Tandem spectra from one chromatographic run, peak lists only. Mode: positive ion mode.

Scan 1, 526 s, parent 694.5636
mz:158.0591; rel:57 | mz:194.0841; rel:66
mz:340.2755; rel:63 | mz:364.2765; rel:100
mz:365.2817; rel:27 | mz:432.3250; rel:85
mz:456.3253; rel:45 | mz:599.5015; rel:78
mz:600.5078; rel:27 | mz:694.5630; rel:62

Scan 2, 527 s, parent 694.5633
mz:158.0593; rel:59 | mz:194.0841; rel:79
mz:340.2754; rel:68 | mz:364.2763; rel:100
mz:365.2784; rel:28 | mz:432.3266; rel:96
mz:433.3317; rel:29 | mz:456.3263; rel:45
mz:599.5027; rel:57 | mz:694.5611; rel:62

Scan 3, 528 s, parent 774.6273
mz:236.1329; rel:6 | mz:498.3747; rel:20
mz:499.3755; rel:7 | mz:512.3922; rel:9
mz:513.3988; rel:3 | mz:684.5237; rel:4
mz:685.5389; rel:3 | mz:687.5016; rel:7
mz:722.5928; rel:3 | mz:774.6266; rel:100

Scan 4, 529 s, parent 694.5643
mz:158.0595; rel:58 | mz:194.0840; rel:72
mz:337.2654; rel:28 | mz:340.2758; rel:63
mz:364.2779; rel:100 | mz:432.3269; rel:93
mz:433.3304; rel:25 | mz:456.3277; rel:51
mz:599.5031; rel:66 | mz:694.5635; rel:53

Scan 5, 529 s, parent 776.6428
mz:184.0543; rel:3 | mz:236.1341; rel:4
mz:498.3748; rel:9 | mz:499.3833; rel:3
mz:512.3939; rel:4 | mz:687.4996; rel:7
mz:722.5970; rel:11 | mz:723.6008; rel:4
mz:774.6276; rel:51 | mz:776.6434; rel:100

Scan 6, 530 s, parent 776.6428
mz:184.0529; rel:5 | mz:236.1328; rel:3
mz:498.3744; rel:10 | mz:512.3922; rel:3
mz:687.4995; rel:10 | mz:688.4971; rel:4
mz:722.5959; rel:13 | mz:723.5969; rel:5
mz:774.6273; rel:49 | mz:776.6431; rel:100

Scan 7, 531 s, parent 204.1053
mz:88.0093; rel:8 | mz:94.0123; rel:5
mz:98.0687; rel:59 | mz:102.0284; rel:9
mz:107.0340; rel:6 | mz:135.9470; rel:5
mz:156.1539; rel:12 | mz:158.0965; rel:100
mz:159.0987; rel:6 | mz:163.0112; rel:6

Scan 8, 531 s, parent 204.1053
mz:69.0375; rel:9 | mz:88.0099; rel:6
mz:90.0267; rel:6 | mz:98.0690; rel:46
mz:102.0264; rel:13 | mz:116.0474; rel:9
mz:118.9467; rel:4 | mz:158.0953; rel:100
mz:159.0982; rel:9 | mz:163.0130; rel:10

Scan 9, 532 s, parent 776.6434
mz:236.1334; rel:6 | mz:498.3759; rel:11
mz:499.3835; rel:4 | mz:687.4965; rel:18
mz:688.5009; rel:12 | mz:722.5961; rel:17
mz:723.6006; rel:5 | mz:774.5699; rel:21
mz:774.6243; rel:62 | mz:776.6418; rel:100

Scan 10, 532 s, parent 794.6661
mz:474.3765; rel:17 | mz:475.3787; rel:4
mz:480.3665; rel:3 | mz:498.3788; rel:5
mz:499.3827; rel:2 | mz:722.6028; rel:3
mz:736.6101; rel:100 | mz:737.6138; rel:52
mz:738.6189; rel:13 | mz:739.6239; rel:3

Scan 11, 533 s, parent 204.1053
mz:69.0374; rel:8 | mz:70.0343; rel:11
mz:85.0024; rel:6 | mz:98.0695; rel:68
mz:102.0280; rel:10 | mz:116.0799; rel:7
mz:156.1530; rel:10 | mz:158.0955; rel:100
mz:159.0686; rel:5 | mz:159.1062; rel:9

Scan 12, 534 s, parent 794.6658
mz:236.1357; rel:2 | mz:474.3742; rel:13
mz:475.3789; rel:4 | mz:480.3647; rel:2
mz:498.3763; rel:5 | mz:736.6114; rel:100
mz:737.6153; rel:48 | mz:738.6193; rel:14
mz:739.6199; rel:3 | mz:792.6449; rel:2

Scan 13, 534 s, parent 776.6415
mz:184.0534; rel:9 | mz:498.3733; rel:7
mz:687.5001; rel:32 | mz:688.5020; rel:17
mz:689.5048; rel:5 | mz:695.5239; rel:6
mz:722.5969; rel:17 | mz:774.5726; rel:30
mz:774.6280; rel:49 | mz:776.6441; rel:100

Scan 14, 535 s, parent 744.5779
mz:461.1992; rel:46 | mz:462.2018; rel:12
mz:657.5084; rel:96 | mz:658.5118; rel:43
mz:659.5140; rel:11 | mz:670.5406; rel:16
mz:741.4467; rel:100 | mz:741.6272; rel:13
mz:742.4514; rel:46 | mz:744.5762; rel:61

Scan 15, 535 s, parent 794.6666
mz:236.1348; rel:2 | mz:474.3743; rel:13
mz:475.3754; rel:4 | mz:498.3757; rel:7
mz:736.6115; rel:100 | mz:737.6141; rel:50
mz:738.6180; rel:14 | mz:739.6218; rel:4

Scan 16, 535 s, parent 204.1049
mz:86.0648; rel:6 | mz:88.0090; rel:6
mz:90.0288; rel:8 | mz:98.0689; rel:32
mz:102.0286; rel:5 | mz:116.0830; rel:5
mz:156.1541; rel:8 | mz:158.0968; rel:100
mz:159.0679; rel:5 | mz:171.0713; rel:5

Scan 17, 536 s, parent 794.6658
mz:236.1332; rel:3 | mz:474.3751; rel:14
mz:475.3753; rel:4 | mz:480.3694; rel:2
mz:498.3736; rel:7 | mz:736.6118; rel:100
mz:737.6153; rel:51 | mz:738.6174; rel:14
mz:739.6206; rel:2

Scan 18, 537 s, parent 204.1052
mz:83.0449; rel:6 | mz:88.0108; rel:11
mz:98.0688; rel:43 | mz:102.0263; rel:10
mz:116.0469; rel:8 | mz:132.0395; rel:6
mz:156.1580; rel:5 | mz:158.0954; rel:100
mz:159.0698; rel:6 | mz:159.0983; rel:7

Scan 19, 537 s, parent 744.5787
mz:461.1995; rel:51 | mz:462.2019; rel:10
mz:657.5068; rel:48 | mz:658.5089; rel:26
mz:670.5392; rel:12 | mz:740.6216; rel:6
mz:741.4453; rel:100 | mz:741.6295; rel:16
mz:742.4496; rel:55 | mz:744.5762; rel:29

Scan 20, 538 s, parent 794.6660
mz:236.1338; rel:3 | mz:474.3752; rel:16
mz:475.3788; rel:4 | mz:480.3672; rel:2
mz:498.3759; rel:8 | mz:736.6111; rel:100
mz:737.6149; rel:55 | mz:738.6183; rel:15
mz:739.6228; rel:3

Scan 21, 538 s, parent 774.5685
mz:184.0541; rel:7 | mz:687.4999; rel:94
mz:688.5018; rel:44 | mz:689.5005; rel:18
mz:690.4987; rel:6 | mz:700.5272; rel:10
mz:701.5344; rel:5 | mz:771.4912; rel:12
mz:772.4922; rel:8 | mz:774.5679; rel:100

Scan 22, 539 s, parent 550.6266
mz:298.3367; rel:2 | mz:548.6083; rel:1
mz:550.6270; rel:100

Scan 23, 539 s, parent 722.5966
mz:236.1339; rel:16 | mz:460.3598; rel:43
mz:461.3634; rel:12 | mz:498.3755; rel:17
mz:599.5027; rel:18 | mz:600.5060; rel:10
mz:621.4855; rel:28 | mz:622.4895; rel:16
mz:719.4644; rel:9 | mz:722.5963; rel:100

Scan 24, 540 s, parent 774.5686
mz:184.0541; rel:18 | mz:236.1333; rel:5
mz:498.3779; rel:6 | mz:687.4982; rel:100
mz:688.5024; rel:45 | mz:689.5029; rel:17
mz:700.5247; rel:7 | mz:758.5948; rel:5
mz:771.4910; rel:7 | mz:774.5690; rel:74

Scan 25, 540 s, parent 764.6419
mz:236.1345; rel:13 | mz:498.3758; rel:24
mz:499.3796; rel:23 | mz:502.4067; rel:11
mz:673.5303; rel:15 | mz:674.5366; rel:29
mz:760.6092; rel:11 | mz:761.6136; rel:100
mz:762.6221; rel:47 | mz:764.6440; rel:58

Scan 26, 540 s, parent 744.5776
mz:124.9130; rel:6 | mz:461.2004; rel:45
mz:462.2039; rel:10 | mz:657.5072; rel:35
mz:658.5122; rel:14 | mz:740.6302; rel:7
mz:741.4473; rel:100 | mz:741.6310; rel:14
mz:742.4506; rel:50 | mz:744.5786; rel:21

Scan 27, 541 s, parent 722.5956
mz:236.1336; rel:17 | mz:460.3594; rel:41
mz:461.3638; rel:10 | mz:498.3764; rel:14
mz:599.5042; rel:21 | mz:600.5057; rel:11
mz:621.4859; rel:32 | mz:622.4894; rel:18
mz:719.4634; rel:12 | mz:722.5960; rel:100

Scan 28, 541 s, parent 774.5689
mz:184.0539; rel:22 | mz:498.3764; rel:6
mz:687.4984; rel:95 | mz:688.5016; rel:52
mz:689.5015; rel:19 | mz:690.5044; rel:6
mz:700.5301; rel:9 | mz:701.5354; rel:6
mz:771.4857; rel:10 | mz:774.5684; rel:100

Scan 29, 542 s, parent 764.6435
mz:236.1342; rel:16 | mz:498.3769; rel:24
mz:499.3781; rel:24 | mz:500.3907; rel:9
mz:502.4097; rel:11 | mz:673.5312; rel:14
mz:674.5363; rel:33 | mz:761.6121; rel:100
mz:762.6212; rel:45 | mz:764.6430; rel:64

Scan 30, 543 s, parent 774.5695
mz:184.0534; rel:27 | mz:687.4973; rel:100
mz:688.4990; rel:52 | mz:689.5095; rel:15
mz:700.5327; rel:9 | mz:701.5224; rel:5
mz:758.5917; rel:10 | mz:771.4976; rel:9
mz:772.4904; rel:8 | mz:774.5703; rel:90

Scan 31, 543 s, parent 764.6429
mz:236.1352; rel:12 | mz:498.3755; rel:27
mz:499.3791; rel:23 | mz:500.3891; rel:11
mz:673.5322; rel:14 | mz:674.5361; rel:30
mz:760.6061; rel:10 | mz:761.6131; rel:100
mz:762.6226; rel:46 | mz:764.6425; rel:62

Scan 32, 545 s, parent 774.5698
mz:184.0543; rel:43 | mz:599.5019; rel:5
mz:687.5005; rel:91 | mz:688.5013; rel:51
mz:689.5078; rel:17 | mz:700.5312; rel:12
mz:701.5310; rel:5 | mz:715.5029; rel:5
mz:771.4869; rel:11 | mz:774.5681; rel:100

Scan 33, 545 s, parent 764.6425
mz:236.1336; rel:18 | mz:498.3780; rel:22
mz:499.3809; rel:22 | mz:500.3881; rel:10
mz:673.5323; rel:17 | mz:674.5367; rel:41
mz:760.6096; rel:11 | mz:761.6135; rel:100
mz:762.6220; rel:47 | mz:764.6428; rel:62

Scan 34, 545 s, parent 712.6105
mz:236.1353; rel:14 | mz:263.2234; rel:16
mz:337.2649; rel:10 | mz:474.3765; rel:51
mz:475.3791; rel:16 | mz:599.5035; rel:83
mz:600.5087; rel:36 | mz:709.5844; rel:10
mz:710.5919; rel:21 | mz:712.6116; rel:100

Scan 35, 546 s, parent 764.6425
mz:236.1343; rel:16 | mz:498.3778; rel:27
mz:499.3801; rel:28 | mz:502.4078; rel:11
mz:673.5349; rel:16 | mz:674.5373; rel:38
mz:760.6089; rel:10 | mz:761.6134; rel:100
mz:762.6206; rel:52 | mz:764.6425; rel:70

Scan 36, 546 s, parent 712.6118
mz:236.1329; rel:16 | mz:263.2233; rel:15
mz:456.3652; rel:12 | mz:474.3756; rel:57
mz:475.3764; rel:12 | mz:599.5034; rel:92
mz:600.5078; rel:34 | mz:709.5895; rel:10
mz:710.5941; rel:18 | mz:712.6104; rel:100

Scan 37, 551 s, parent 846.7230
mz:236.1332; rel:7 | mz:480.3655; rel:4
mz:498.3743; rel:12 | mz:499.3823; rel:4
mz:566.4779; rel:3 | mz:584.4866; rel:20
mz:585.4910; rel:7 | mz:586.4985; rel:4
mz:736.6123; rel:4 | mz:846.7225; rel:100

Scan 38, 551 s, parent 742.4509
mz:236.1336; rel:17 | mz:461.1990; rel:16
mz:474.3746; rel:15 | mz:475.3783; rel:24
mz:476.3810; rel:22 | mz:500.3846; rel:11
mz:738.6193; rel:54 | mz:739.6240; rel:100
mz:740.6295; rel:23 | mz:742.4494; rel:14

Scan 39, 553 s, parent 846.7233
mz:236.1346; rel:6 | mz:480.3656; rel:3
mz:498.3764; rel:11 | mz:499.3780; rel:3
mz:566.4784; rel:3 | mz:584.4881; rel:22
mz:585.4916; rel:7 | mz:586.4993; rel:6
mz:736.6136; rel:6 | mz:846.7232; rel:100

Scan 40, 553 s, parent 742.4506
mz:236.1335; rel:15 | mz:461.1999; rel:22
mz:474.3750; rel:14 | mz:475.3784; rel:25
mz:476.3818; rel:19 | mz:599.5022; rel:12
mz:738.6193; rel:51 | mz:739.6238; rel:100
mz:740.6284; rel:23 | mz:742.4504; rel:20

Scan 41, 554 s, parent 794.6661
mz:236.1332; rel:3 | mz:474.3746; rel:15
mz:475.3787; rel:5 | mz:480.3654; rel:2
mz:498.3758; rel:7 | mz:499.3810; rel:2
mz:736.6112; rel:100 | mz:737.6148; rel:52
mz:738.6196; rel:15 | mz:739.6239; rel:3

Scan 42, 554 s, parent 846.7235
mz:480.3643; rel:6 | mz:498.3765; rel:12
mz:584.4884; rel:20 | mz:585.4946; rel:8
mz:736.6127; rel:17 | mz:737.6143; rel:8
mz:758.5896; rel:8 | mz:759.5936; rel:5
mz:784.4902; rel:5 | mz:846.7224; rel:100

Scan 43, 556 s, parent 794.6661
mz:236.1340; rel:3 | mz:456.3641; rel:3
mz:474.3754; rel:17 | mz:475.3779; rel:5
mz:498.3764; rel:7 | mz:499.3803; rel:2
mz:736.6112; rel:100 | mz:737.6150; rel:51
mz:738.6193; rel:16 | mz:739.6236; rel:4

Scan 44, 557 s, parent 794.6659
mz:236.1342; rel:2 | mz:474.3748; rel:17
mz:475.3785; rel:4 | mz:498.3757; rel:6
mz:736.6116; rel:100 | mz:737.6146; rel:52
mz:738.6189; rel:16 | mz:739.6255; rel:3

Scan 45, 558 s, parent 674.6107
mz:112.0863; rel:8 | mz:232.1907; rel:25
mz:301.2528; rel:17 | mz:329.2848; rel:57
mz:330.2871; rel:13 | mz:384.3309; rel:5
mz:535.4694; rel:33 | mz:536.4733; rel:13
mz:575.5005; rel:5 | mz:674.6109; rel:100

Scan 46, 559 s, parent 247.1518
mz:83.0306; rel:4 | mz:107.0337; rel:8
mz:124.0621; rel:100 | mz:125.0650; rel:3
mz:135.9475; rel:3 | mz:148.0640; rel:25
mz:165.0913; rel:10 | mz:189.0931; rel:2

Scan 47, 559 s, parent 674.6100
mz:112.0859; rel:5 | mz:232.1894; rel:22
mz:301.2519; rel:20 | mz:329.2851; rel:58
mz:330.2898; rel:9 | mz:535.4686; rel:49
mz:536.4754; rel:18 | mz:575.5005; rel:7
mz:672.5917; rel:5 | mz:674.6109; rel:100

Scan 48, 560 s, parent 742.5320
mz:263.2238; rel:8 | mz:337.2645; rel:7
mz:475.3768; rel:8 | mz:476.3835; rel:6
mz:599.5030; rel:100 | mz:600.5061; rel:42
mz:601.5091; rel:9 | mz:738.6188; rel:11
mz:739.6232; rel:35 | mz:740.6270; rel:8

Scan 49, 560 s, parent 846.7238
mz:184.0547; rel:12 | mz:236.1340; rel:6
mz:473.1535; rel:7 | mz:480.3586; rel:6
mz:498.3749; rel:9 | mz:584.4844; rel:21
mz:585.4880; rel:7 | mz:586.4999; rel:7
mz:784.4816; rel:6 | mz:846.7243; rel:100

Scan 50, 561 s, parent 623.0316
mz:393.9627; rel:24 | mz:413.9688; rel:13
mz:415.9639; rel:10 | mz:455.9845; rel:19
mz:475.9911; rel:21 | mz:477.9843; rel:31
mz:540.0041; rel:99 | mz:541.0063; rel:11
mz:558.0149; rel:31 | mz:623.0333; rel:100

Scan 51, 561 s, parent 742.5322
mz:263.2235; rel:10 | mz:306.2670; rel:7
mz:337.2634; rel:7 | mz:475.3794; rel:7
mz:599.5025; rel:100 | mz:600.5057; rel:45
mz:601.5092; rel:10 | mz:738.6197; rel:14
mz:739.6249; rel:32 | mz:740.6266; rel:9

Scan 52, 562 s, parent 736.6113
mz:144.0791; rel:2 | mz:236.1340; rel:15
mz:456.3642; rel:6 | mz:474.3753; rel:41
mz:475.3786; rel:11 | mz:480.3636; rel:5
mz:498.3758; rel:15 | mz:499.3806; rel:5
mz:599.5034; rel:6 | mz:736.6111; rel:100

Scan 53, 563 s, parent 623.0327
mz:331.9436; rel:10 | mz:393.9630; rel:20
mz:413.9689; rel:12 | mz:415.9623; rel:12
mz:455.9824; rel:13 | mz:475.9882; rel:15
mz:477.9867; rel:28 | mz:540.0038; rel:85
mz:558.0143; rel:30 | mz:623.0320; rel:100

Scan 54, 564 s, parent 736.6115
mz:236.1338; rel:16 | mz:456.3641; rel:6
mz:474.3752; rel:41 | mz:475.3785; rel:12
mz:480.3636; rel:5 | mz:498.3765; rel:16
mz:499.3788; rel:5 | mz:599.5027; rel:7
mz:600.5053; rel:2 | mz:736.6110; rel:100

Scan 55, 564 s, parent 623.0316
mz:331.9438; rel:10 | mz:393.9662; rel:13
mz:413.9704; rel:12 | mz:415.9657; rel:13
mz:455.9833; rel:13 | mz:475.9881; rel:18
mz:477.9847; rel:31 | mz:540.0031; rel:84
mz:558.0153; rel:22 | mz:623.0314; rel:100

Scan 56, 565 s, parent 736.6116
mz:236.1339; rel:14 | mz:456.3618; rel:6
mz:473.1934; rel:4 | mz:474.3752; rel:42
mz:475.3783; rel:12 | mz:480.3654; rel:5
mz:498.3762; rel:14 | mz:499.3796; rel:5
mz:599.5042; rel:6 | mz:736.6110; rel:100

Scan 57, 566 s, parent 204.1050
mz:73.9222; rel:8 | mz:84.9305; rel:24
mz:98.0683; rel:72 | mz:98.9571; rel:11
mz:102.0253; rel:8 | mz:116.0446; rel:10
mz:116.9471; rel:11 | mz:132.9446; rel:14
mz:158.0962; rel:100 | mz:159.0991; rel:11

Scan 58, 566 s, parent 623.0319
mz:331.9453; rel:10 | mz:393.9637; rel:17
mz:415.9667; rel:11 | mz:455.9828; rel:15
mz:475.9886; rel:20 | mz:477.9839; rel:33
mz:540.0029; rel:90 | mz:541.0074; rel:11
mz:558.0124; rel:28 | mz:623.0321; rel:100

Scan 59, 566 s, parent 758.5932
mz:184.0540; rel:23 | mz:498.3767; rel:7
mz:575.5004; rel:8 | mz:599.4995; rel:12
mz:671.5229; rel:100 | mz:672.5258; rel:53
mz:673.5323; rel:11 | mz:684.5565; rel:18
mz:685.5542; rel:9 | mz:758.5942; rel:60

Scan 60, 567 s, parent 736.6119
mz:236.1341; rel:14 | mz:456.3638; rel:5
mz:473.1932; rel:8 | mz:474.3766; rel:39
mz:475.3796; rel:11 | mz:480.3651; rel:5
mz:498.3764; rel:15 | mz:499.3781; rel:5
mz:599.5042; rel:6 | mz:736.6109; rel:100

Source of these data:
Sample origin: Craterellus tubaeformis
Acquired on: impact HD
Setting: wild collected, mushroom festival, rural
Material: mushroom fruiting body tissue
Extract: methanol
Dataset: Mount Pisgah Mushrooms 2019 Samples
Repository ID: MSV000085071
